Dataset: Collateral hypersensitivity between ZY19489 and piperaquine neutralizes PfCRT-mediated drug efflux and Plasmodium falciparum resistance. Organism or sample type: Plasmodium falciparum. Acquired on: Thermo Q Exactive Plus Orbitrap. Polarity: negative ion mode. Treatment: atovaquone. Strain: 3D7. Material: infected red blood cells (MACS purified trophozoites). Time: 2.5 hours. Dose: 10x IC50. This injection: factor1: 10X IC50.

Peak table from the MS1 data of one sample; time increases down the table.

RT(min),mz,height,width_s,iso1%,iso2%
17.80,367.155,5.8e4,5,-,-
17.81,338.271,1.6e5,7,21,-
17.81,302.162,6.0e4,21,-,-
17.81,509.288,5.9e4,4,-,-
17.82,278.117,1.4e5,6,15,34
17.82,270.136,1.3e5,7,13,-
17.82,523.340,1.0e5,8,32,-
17.82,502.180,8.5e4,4,-,-
17.82,386.275,6.3e4,8,-,-
17.83,402.175,8.4e4,9,-,-
17.83,413.311,6.1e4,8,-,-
17.83,462.298,5.6e4,5,-,-
17.84,441.335,3.6e5,7,29,-
17.84,439.283,3.3e5,6,24,-
17.84,366.141,1.3e5,9,-,-
17.84,372.904,1.0e5,53,-,-
17.84,483.309,6.9e4,7,31,-
17.84,324.123,6.0e4,7,-,-
17.85,322.134,5.6e5,8,12,4
17.85,360.163,5.4e5,8,12,3
17.85,424.092,4.6e5,8,13,-
17.85,359.166,4.2e5,7,9,16
17.85,288.163,4.0e5,6,-,-
17.85,385.272,2.7e5,8,-,-
17.85,346.186,2.7e5,8,16,-
17.85,611.315,2.6e5,6,31,-
17.85,439.320,2.0e5,10,26,-
17.85,473.325,1.9e5,8,29,-
17.85,413.304,1.7e5,7,-,-
17.85,386.256,1.6e5,8,23,-
17.85,459.309,1.5e5,6,21,-
17.85,400.235,1.3e5,8,20,-
17.85,609.324,1.2e5,5,-,-
17.85,262.122,1.1e5,7,13,39
17.85,290.159,1.1e5,8,-,-
17.85,567.308,1.0e5,5,33,21
17.85,454.329,9.4e4,6,24,-
17.85,467.314,8.8e4,7,27,-
17.85,358.170,8.4e4,7,-,-
17.85,256.120,8.2e4,7,-,-
17.85,287.167,8.1e4,7,-,-
17.85,566.313,7.9e4,5,-,-
17.85,466.330,7.9e4,5,27,-
17.85,511.340,7.9e4,6,26,-
17.85,374.178,7.6e4,6,-,-
17.85,452.315,7.2e4,5,-,-
17.85,456.345,6.8e4,6,-,-
17.86,330.178,4.2e5,9,-,-
17.86,610.320,2.8e5,6,-,-
17.86,404.170,2.3e5,8,18,-
17.86,525.356,2.0e5,7,29,-
17.86,527.408,1.6e5,5,32,-
17.86,566.456,1.5e5,7,38,-
17.86,345.190,1.2e5,8,-,-
17.86,401.178,7.8e4,10,-,-
17.86,415.194,6.6e4,9,-,-
17.86,509.325,5.7e4,8,-,-
17.86,399.251,5.6e4,8,-,-
17.86,257.151,5.4e4,7,-,-
17.86,293.140,5.3e4,8,-,-
17.87,403.173,2.4e5,8,-,-
17.87,522.356,9.7e4,6,38,-
17.87,373.182,6.4e4,7,-,-
17.87,495.309,6.1e4,6,-,-
17.88,471.345,1.1e5,6,29,-
17.88,416.190,7.7e4,9,-,-
17.89,471.309,2.6e5,7,26,-
17.89,457.330,1.5e5,8,25,-
17.89,437.304,1.4e5,6,21,-
17.89,636.498,5.6e4,6,36,-
17.92,406.281,3.4e5,7,18,-
17.92,405.284,1.7e5,7,14,37
17.92,294.245,5.6e4,6,-,-
17.93,253.157,5.0e5,13,15,-
17.93,296.261,1.3e5,6,17,-
17.93,469.366,5.3e4,11,30,-
17.94,272.188,5.3e5,12,16,-
17.94,507.346,2.6e5,7,29,-
17.94,306.193,1.4e5,19,16,-
17.94,275.076,7.8e4,5,-,-
17.94,334.186,5.7e4,6,-,-
17.96,423.288,1.3e5,11,-,-
17.96,398.033,1.0e5,6,-,-
17.96,316.170,9.5e4,8,21,33
17.99,321.155,1.6e5,6,12,-
17.99,335.147,8.4e4,6,-,-
17.99,335.218,8.1e4,7,-,-
17.99,488.289,7.0e4,5,30,-
18.00,264.162,2.5e5,7,16,-
18.00,370.223,2.0e5,7,17,-
18.00,324.183,1.9e5,8,17,-
18.00,318.156,1.0e5,13,17,75
18.00,326.216,1.0e5,8,19,-
18.00,369.227,9.2e4,7,15,37
18.00,284.152,8.6e4,13,15,-
18.01,298.167,1.6e5,16,15,-
18.01,356.282,6.2e4,8,26,-
18.01,271.131,5.2e4,5,-,-
18.02,385.309,4.9e5,9,25,-
18.02,301.214,2.4e5,8,15,-
18.02,252.089,5.3e4,6,-,-
18.05,282.173,4.0e5,19,15,-
18.05,263.035,3.1e5,66,-,-
18.05,261.043,3.0e5,65,-,-
18.05,306.046,1.5e5,25,-,-
18.05,293.141,1.3e5,6,17,-
18.05,305.050,1.2e5,26,-,-
18.05,318.185,9.3e4,7,21,32
18.05,307.042,9.0e4,27,-,-
18.05,509.362,7.3e4,7,28,-
18.06,342.230,4.5e5,10,20,-
18.06,264.035,5.5e4,26,-,-
18.06,304.053,5.3e4,25,-,-
18.09,282.245,1.1e5,7,18,-
18.09,332.176,6.1e4,6,-,-
18.09,279.209,5.6e4,21,-,-
18.10,278.162,6.9e4,8,-,-
18.11,319.217,7.0e4,9,-,-
18.12,310.240,8.2e4,7,19,-
18.12,328.287,7.2e4,10,26,-
18.12,340.250,6.9e4,7,-,-
18.12,291.172,6.7e4,6,-,-
18.12,271.156,5.7e4,20,-,-
18.13,329.246,1.2e5,12,17,-
18.13,404.288,7.1e4,5,-,-
18.13,382.259,6.5e4,5,-,-
18.14,383.293,7.6e4,48,-,-
18.14,362.273,6.4e4,6,-,-
18.14,265.128,5.4e4,22,-,-
18.15,257.140,5.2e4,6,-,-
18.16,316.177,3.5e5,6,17,-
18.17,299.271,2.6e5,9,-,-
18.17,517.423,1.1e5,5,26,-
18.17,459.293,8.2e4,6,-,-
18.17,482.207,7.9e4,7,-,-
18.17,418.277,6.3e4,6,-,-
18.17,567.476,5.8e4,5,-,-
18.17,252.198,5.5e4,8,-,-
18.17,601.187,5.3e4,8,68,-
18.18,366.264,4.9e5,8,21,-
18.18,317.209,2.8e5,6,16,-
18.18,339.182,1.7e5,6,18,-
18.18,511.413,1.7e5,6,33,-
18.18,257.188,1.4e5,9,16,-
18.18,254.177,1.4e5,11,16,-
18.18,404.301,1.4e5,7,22,-
18.18,584.539,1.4e5,5,39,-
18.18,353.050,1.2e5,5,24,-
18.18,542.455,1.1e5,6,33,-
18.18,568.508,1.1e5,5,34,-
18.18,344.282,1.0e5,6,-,-
18.18,541.424,9.6e4,4,32,-
18.18,543.439,8.9e4,5,32,-
18.18,403.304,8.4e4,6,-,-
18.18,352.248,7.9e4,10,-,-
18.18,460.289,7.5e4,6,-,-
18.18,304.177,7.5e4,9,-,-
18.18,330.266,7.1e4,8,-,-
18.18,526.460,7.1e4,5,-,-
18.18,527.408,7.0e4,8,30,-
18.18,318.142,6.7e4,5,-,-
18.18,360.240,6.7e4,18,-,-
18.18,399.288,5.7e4,7,-,-
18.18,332.209,5.6e4,9,-,-
18.18,499.450,5.5e4,6,-,-
18.18,526.424,5.4e4,6,-,-
18.18,417.281,5.3e4,6,-,-
18.19,351.266,4.5e5,6,21,-
18.19,443.387,2.4e5,6,27,-
18.19,404.228,1.9e5,6,18,-
18.19,591.510,1.5e5,5,29,-
18.19,388.293,1.5e5,7,-,-
18.19,321.154,1.4e5,5,-,-
18.19,285.259,1.4e5,6,-,-
18.19,319.139,1.4e5,5,-,-
18.19,403.232,1.0e5,6,-,-
18.19,318.193,9.9e4,9,-,-
18.19,399.204,8.6e4,5,-,-
18.19,529.424,6.1e4,8,-,-
18.19,285.254,5.8e4,5,-,-
18.20,347.205,2.7e5,6,12,31
18.20,527.444,2.3e5,4,30,-
18.20,514.460,8.6e4,6,38,-
18.20,320.158,6.1e4,6,-,-
18.20,432.220,5.6e4,6,-,-
18.21,348.165,5.4e5,8,15,5
18.21,348.202,5.3e5,6,16,-
18.21,360.296,1.7e5,9,12,-
18.21,653.561,9.8e4,6,39,-
18.21,485.361,9.6e4,5,28,-
18.21,541.351,8.4e4,5,-,-
18.21,541.387,8.3e4,5,-,-
18.22,289.213,2.9e5,7,15,-
18.22,347.169,2.7e5,8,10,30
18.22,466.330,1.6e5,5,31,-
18.22,485.325,1.5e5,5,31,-
18.22,278.154,9.7e4,6,-,-
18.22,439.283,6.3e4,5,-,-
18.22,255.125,5.6e4,6,-,-
18.23,466.294,2.8e5,5,25,-
